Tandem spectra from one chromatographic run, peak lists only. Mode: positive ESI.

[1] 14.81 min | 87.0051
<peaks>
1) peak(87.0050, 100)
2) peak(75.0112, 16)
3) peak(84.0186, 11)
</peaks>

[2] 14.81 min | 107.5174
<peaks>
1) peak(86.0076, 100)
2) peak(95.0105, 45)
3) peak(96.0103, 34)
4) peak(87.0064, 31)
5) peak(97.9530, 15)
6) peak(84.0143, 12)
7) peak(88.9518, 12)
8) peak(81.9996, 11)
9) peak(104.0199, 10)
10) peak(95.0293, 8)
11) peak(82.9810, 8)
12) peak(99.0052, 7)
13) peak(100.9419, 6)
</peaks>

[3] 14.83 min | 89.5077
<peaks>
1) peak(87.0049, 100)
2) peak(86.0074, 10)
3) peak(78.0011, 7)
</peaks>

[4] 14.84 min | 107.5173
<peaks>
1) peak(86.0055, 100)
2) peak(95.0116, 95)
3) peak(87.0055, 77)
4) peak(84.0166, 28)
5) peak(97.9540, 25)
6) peak(85.0055, 18)
7) peak(81.9991, 17)
8) peak(93.0178, 15)
9) peak(80.9412, 14)
10) peak(95.1269, 10)
11) peak(98.9608, 10)
12) peak(90.9031, 8)
13) peak(94.8605, 7)
</peaks>

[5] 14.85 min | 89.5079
<peaks>
1) peak(87.0050, 100)
2) peak(86.0075, 11)
3) peak(78.0003, 5)
</peaks>

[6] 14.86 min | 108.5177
<peaks>
1) peak(87.0053, 100)
2) peak(96.0101, 58)
3) peak(86.0077, 12)
4) peak(78.0002, 10)
5) peak(105.0146, 7)
6) peak(95.0120, 6)
</peaks>

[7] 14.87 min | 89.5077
<peaks>
1) peak(87.0049, 100)
2) peak(86.0079, 10)
3) peak(78.0003, 9)
</peaks>

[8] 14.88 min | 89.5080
<peaks>
1) peak(87.0050, 100)
2) peak(78.0007, 9)
3) peak(86.0075, 7)
</peaks>

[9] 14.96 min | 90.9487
<peaks>
1) peak(87.0052, 100)
2) peak(90.9493, 18)
3) peak(78.0025, 7)
4) peak(88.0072, 5)
</peaks>

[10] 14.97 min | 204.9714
<peaks>
1) peak(84.9610, 100)
2) peak(177.9772, 40)
3) peak(125.9847, 34)
4) peak(115.9792, 29)
5) peak(145.9292, 28)
6) peak(158.9827, 26)
7) peak(116.9736, 24)
8) peak(164.9872, 24)
9) peak(143.9969, 23)
10) peak(98.9753, 22)
11) peak(131.9756, 21)
12) peak(181.9506, 20)
13) peak(178.9574, 18)
14) peak(133.9901, 18)
15) peak(142.9758, 16)
16) peak(180.0642, 16)
17) peak(160.9618, 15)
18) peak(128.9490, 14)
</peaks>

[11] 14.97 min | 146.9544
<peaks>
1) peak(121.9666, 100)
2) peak(128.9473, 28)
3) peak(131.9783, 28)
4) peak(123.9600, 28)
5) peak(131.9635, 27)
6) peak(122.0185, 24)
7) peak(118.9637, 20)
8) peak(146.9545, 18)
9) peak(90.9525, 17)
10) peak(84.9615, 14)
11) peak(133.9626, 14)
12) peak(118.9436, 12)
13) peak(123.9888, 11)
14) peak(126.9720, 11)
15) peak(131.0010, 11)
16) peak(104.9579, 10)
17) peak(113.9644, 10)
18) peak(135.0081, 10)
</peaks>

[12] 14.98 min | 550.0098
<peaks>
1) peak(526.9958, 100)
2) peak(538.5037, 81)
3) peak(539.0023, 18)
4) peak(133.9707, 16)
5) peak(527.4974, 16)
6) peak(526.5030, 11)
7) peak(517.9915, 10)
8) peak(539.9965, 9)
9) peak(115.9579, 9)
10) peak(321.9281, 7)
11) peak(525.9921, 7)
12) peak(501.4009, 7)
13) peak(540.5185, 7)
14) peak(539.5026, 7)
15) peak(409.7718, 6)
16) peak(527.9918, 6)
17) peak(541.3109, 6)
18) peak(74.9342, 6)
</peaks>

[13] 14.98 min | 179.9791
<peaks>
1) peak(159.9668, 100)
2) peak(97.9689, 83)
3) peak(141.9588, 68)
4) peak(113.9624, 55)
5) peak(131.9732, 46)
6) peak(91.0549, 21)
7) peak(178.1266, 21)
8) peak(115.9781, 15)
9) peak(156.9682, 14)
10) peak(139.9619, 13)
11) peak(111.9694, 12)
12) peak(157.9717, 12)
13) peak(134.9972, 10)
14) peak(142.0042, 9)
15) peak(118.9416, 9)
16) peak(119.0446, 9)
17) peak(95.9768, 8)
18) peak(124.9464, 7)
</peaks>

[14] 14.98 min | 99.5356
<peaks>
1) peak(87.0049, 100)
2) peak(96.0101, 53)
3) peak(78.0003, 11)
4) peak(90.9486, 10)
5) peak(97.0105, 10)
6) peak(95.0123, 5)
7) peak(88.0065, 4)
</peaks>

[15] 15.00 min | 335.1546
<peaks>
1) peak(269.8605, 100)
2) peak(150.0636, 93)
3) peak(215.8728, 81)
4) peak(333.1502, 81)
5) peak(291.8718, 77)
6) peak(91.0511, 74)
7) peak(147.1117, 72)
8) peak(154.9846, 72)
9) peak(333.1008, 72)
10) peak(204.0253, 70)
11) peak(286.8623, 70)
12) peak(307.8504, 70)
13) peak(328.8833, 70)
14) peak(296.8993, 67)
15) peak(277.7881, 65)
16) peak(84.9637, 63)
17) peak(183.9510, 63)
18) peak(304.8702, 63)
</peaks>

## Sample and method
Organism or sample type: Mus musculus
Instrument: maXis
Sample: method: reverse phase C18, ESI positive, maXis Impact HD; material: feces; antibiotics: none; treatment: high-fat diet; health: FVB, NASH driven HCC; extract: ethanol-water (9:1); time: 5 months; strain: C57Bl/6
Study: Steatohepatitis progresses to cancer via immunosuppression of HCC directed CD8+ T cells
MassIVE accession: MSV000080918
